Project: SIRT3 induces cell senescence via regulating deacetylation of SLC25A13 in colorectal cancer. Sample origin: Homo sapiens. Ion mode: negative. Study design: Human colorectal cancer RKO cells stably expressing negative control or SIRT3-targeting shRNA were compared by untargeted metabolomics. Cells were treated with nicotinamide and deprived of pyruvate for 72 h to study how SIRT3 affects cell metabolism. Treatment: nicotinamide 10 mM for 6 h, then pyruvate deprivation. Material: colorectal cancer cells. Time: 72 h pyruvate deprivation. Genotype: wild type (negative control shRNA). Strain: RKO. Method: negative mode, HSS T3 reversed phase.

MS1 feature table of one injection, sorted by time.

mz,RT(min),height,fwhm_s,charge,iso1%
396.0440,2.04,6.6e5,21,-,-
364.0336,2.04,5.5e5,17,-,-
304.0594,2.04,5.4e5,10,-,-
386.0147,2.04,4.9e5,17,-,-
418.0521,2.04,3.2e5,14,-,-
88.0102,2.04,2.4e5,23,-,-
306.2459,2.04,2.4e5,9,-,-
369.0704,2.04,2.0e5,15,-,-
147.0280,2.05,2.1e6,10,1,7
127.0130,2.05,1.6e6,24,-,-
396.0699,2.05,2.8e5,13,-,-
388.0125,2.05,2.0e5,19,-,-
305.8986,2.05,1.9e5,10,-,-
272.0877,2.07,1.5e6,13,1,11
405.9994,2.07,3.5e5,9,-,-
395.9707,2.07,2.7e5,13,-,-
288.0643,2.07,2.3e5,17,-,-
669.0764,2.07,2.3e5,7,-,-
629.1255,2.07,2.2e5,10,-,-
643.1681,2.07,2.1e5,6,-,-
432.9365,2.07,2.0e5,14,-,-
669.1320,2.07,1.8e5,9,-,-
479.0808,2.07,1.6e5,12,-,-
143.0442,2.07,1.6e5,9,-,-
653.1370,2.08,2.2e6,10,1,24
635.1399,2.08,1.8e6,9,1,24
404.0522,2.08,1.4e6,15,1,13
358.9864,2.08,9.2e5,14,-,-
404.0416,2.08,8.2e5,9,-,-
935.1367,2.08,8.1e5,12,1,37
391.0525,2.08,6.9e5,16,-,-
666.0691,2.08,6.8e5,9,1,48
675.1185,2.08,5.9e5,12,1,28
361.9948,2.08,4.9e5,14,-,-
657.1216,2.08,4.8e5,9,1,28
322.0699,2.08,4.4e5,13,-,-
344.0308,2.08,4.0e5,16,-,-
457.0994,2.08,3.1e5,10,-,-
482.5291,2.08,2.9e5,7,2,50
447.0025,2.08,2.4e5,7,-,-
76.5189,2.08,2.3e5,13,-,-
404.9917,2.08,1.8e5,6,-,-
254.0769,2.08,1.8e5,12,-,-
172.0961,2.08,1.7e5,24,-,-
913.1539,2.08,1.6e5,9,-,-
261.0716,2.10,9.0e5,12,-,-
354.0599,2.10,5.8e5,11,-,-
450.9971,2.10,4.4e5,14,-,-
359.9946,2.10,4.1e5,15,-,-
293.0435,2.10,2.8e5,11,-,-
89.0258,2.10,2.6e5,13,-,-
394.9630,2.10,2.3e5,11,-,-
430.9394,2.10,2.0e5,13,-,-
397.9700,2.10,1.9e5,13,-,-
336.0496,2.12,4.6e5,18,-,-
422.0856,2.12,2.9e5,39,-,-
101.0225,2.14,1.9e6,64,-,-
302.0984,2.14,2.4e5,12,-,-
439.0943,2.15,6.7e5,9,1,21
192.9272,2.15,3.1e5,38,-,-
227.8929,2.15,2.6e5,38,-,-
132.9444,2.15,2.2e5,12,-,-
194.9226,2.15,1.6e5,25,-,-
207.8351,2.17,1.4e6,17,-,-
205.8381,2.17,1.3e6,21,-,-
225.8958,2.17,8.9e5,45,-,-
201.8004,2.17,6.9e5,12,-,-
215.8669,2.17,6.9e5,25,-,-
217.8640,2.17,5.2e5,25,-,-
245.1129,2.17,4.2e5,11,-,-
209.8322,2.17,3.8e5,14,-,-
157.8612,2.17,3.5e5,27,-,-
193.8139,2.17,3.4e5,14,-,-
222.8284,2.17,2.8e5,26,-,-
215.8848,2.17,2.0e5,12,-,-
461.0766,2.17,1.7e5,4,-,-
404.1293,2.18,5.8e5,11,-,-
241.8906,2.18,2.7e5,39,-,-
360.0701,2.18,2.3e5,8,-,-
115.0018,2.20,2.0e6,11,-,-
92.0235,2.20,5.2e5,5,-,-
83.0232,2.20,2.3e5,21,-,-
136.0326,2.22,2.0e6,4,-,-
187.8719,2.22,2.1e5,14,-,-
713.0313,2.22,1.7e5,13,-,-
445.9785,2.23,3.2e5,13,-,-
133.0487,2.23,3.0e5,30,-,-
518.0830,2.23,3.0e5,21,-,-
975.1149,2.23,2.5e5,18,-,-
156.9736,2.23,2.2e5,19,-,-
189.8563,2.23,1.9e5,30,-,-
696.0408,2.25,4.6e5,79,-,-
431.0313,2.25,4.6e5,17,-,-
96.8356,2.25,4.0e5,4,-,-
726.9703,2.25,2.3e5,24,1,59
694.1183,2.25,1.9e5,10,-,-
136.0264,2.27,1.1e6,5,-,-
346.0367,2.27,2.5e5,12,-,-
224.8255,2.27,2.3e5,21,-,-
997.0959,2.27,2.1e5,8,-,-
92.0235,2.28,1.6e6,5,-,-
444.0320,2.28,7.5e5,17,1,15
409.0497,2.28,4.2e5,17,-,-
953.1333,2.28,2.5e5,21,1,53
153.8667,2.28,1.7e5,15,-,-
404.0126,2.30,1.0e6,18,-,-
244.1290,2.30,3.4e5,18,-,-
173.0914,2.30,3.2e5,14,-,-
466.0135,2.30,2.5e5,16,-,-
693.1161,2.31,6.9e5,12,-,-
135.0233,2.31,5.2e5,9,-,-
444.9708,2.31,4.8e5,14,-,-
497.0786,2.31,2.8e5,18,-,-
502.5189,2.31,2.0e5,15,2,75
414.0415,2.33,1.9e6,16,1,14
406.0098,2.33,3.6e5,15,-,-
715.0971,2.33,2.8e5,10,-,-
709.1116,2.33,1.9e5,12,-,-
393.9448,2.33,1.7e5,6,-,-
217.0814,2.35,9.6e5,11,-,-
436.0492,2.35,7.7e5,17,-,-
96.8358,2.35,5.2e5,4,-,-
232.0812,2.35,2.7e5,29,-,-
475.0964,2.35,2.7e5,18,-,-
538.0806,2.35,2.7e5,7,-,-
127.0130,2.36,1.5e6,15,-,-
130.0490,2.36,7.6e5,115,-,-
748.0099,2.36,1.9e5,25,-,-
111.0068,2.38,8.3e5,14,-,-
135.0796,2.38,5.1e5,8,-,-
204.0203,2.38,2.2e5,7,-,-
90.9903,2.38,2.0e5,5,-,-
121.9421,2.38,1.6e5,9,-,-
135.0240,2.40,6.8e5,14,-,-
289.9355,2.40,4.4e5,14,-,-
289.8786,2.40,3.1e5,21,-,-
140.0334,2.40,1.9e5,15,-,-
425.0012,2.41,3.2e5,9,-,-
279.9067,2.41,2.2e5,8,-,-
257.8180,2.41,2.2e5,17,-,-
124.8893,2.41,1.7e5,9,-,-
287.9949,2.41,1.7e5,11,-,-
260.9760,2.43,3.0e5,26,-,-
194.9852,2.43,2.5e5,20,-,-
129.0304,2.43,1.9e5,13,-,-
271.0049,2.45,7.8e5,28,-,-
85.0276,2.45,1.7e5,26,-,-
199.8978,2.45,1.6e5,8,-,-
167.0192,2.46,8.2e5,24,-,-
247.9928,2.46,4.6e5,20,-,-
103.0381,2.46,4.3e5,88,-,-
203.1021,2.46,3.5e5,9,-,-
300.9013,2.46,3.0e5,4,-,-
180.8979,2.46,2.2e5,46,-,-
659.9864,2.48,7.7e5,94,-,-
694.9597,2.48,5.1e5,70,1,52
321.9633,2.48,3.2e5,24,-,-
606.1378,2.48,2.5e5,24,-,-
297.8684,2.48,2.4e5,15,-,-
127.9873,2.48,2.1e5,12,-,-
202.0705,2.48,1.7e5,11,-,-
134.9793,2.49,6.5e5,15,-,-
630.0576,2.49,5.3e5,75,-,-
206.0476,2.49,2.3e5,10,-,-
144.0282,2.49,2.1e5,19,-,-
318.0750,2.51,5.7e5,23,-,-
162.0179,2.51,4.8e5,25,-,-
143.0694,2.51,2.5e5,5,-,-
580.0275,2.51,1.7e5,14,-,-
644.0266,2.53,4.5e5,82,-,-
135.0378,2.53,3.1e5,18,-,-
254.9888,2.53,2.8e5,28,-,-
286.8802,2.53,2.7e5,21,-,-
295.8713,2.53,2.4e5,21,-,-
315.9289,2.53,2.3e5,26,-,-
136.8897,2.53,2.0e5,9,-,-
205.9343,2.53,1.8e5,4,-,-
129.0302,2.53,1.8e5,4,-,-
226.9262,2.53,1.6e5,22,-,-
764.0911,2.54,7.2e5,9,-,-
192.9882,2.54,6.7e5,26,-,-
284.9252,2.54,4.8e5,17,-,-
254.8959,2.54,4.4e5,17,-,-
347.9396,2.54,3.3e5,28,-,-
197.0246,2.54,2.9e5,16,-,-
135.0205,2.54,2.8e5,14,-,-
236.9548,2.54,2.6e5,20,-,-
217.9298,2.54,2.3e5,9,-,-
151.0242,2.56,1.0e6,19,-,-
134.9778,2.56,6.9e5,14,-,-
227.9588,2.56,5.9e5,13,-,-
262.9276,2.56,4.0e5,19,-,-
275.0258,2.56,2.9e5,12,-,-
253.9067,2.56,2.1e5,7,-,-
135.0194,2.56,2.0e5,24,-,-
135.0412,2.56,1.9e5,17,-,-
430.9760,2.56,1.8e5,10,-,-
636.0415,2.56,1.7e5,10,-,-
150.0165,2.56,1.7e5,12,-,-
226.0108,2.58,8.6e5,15,-,-
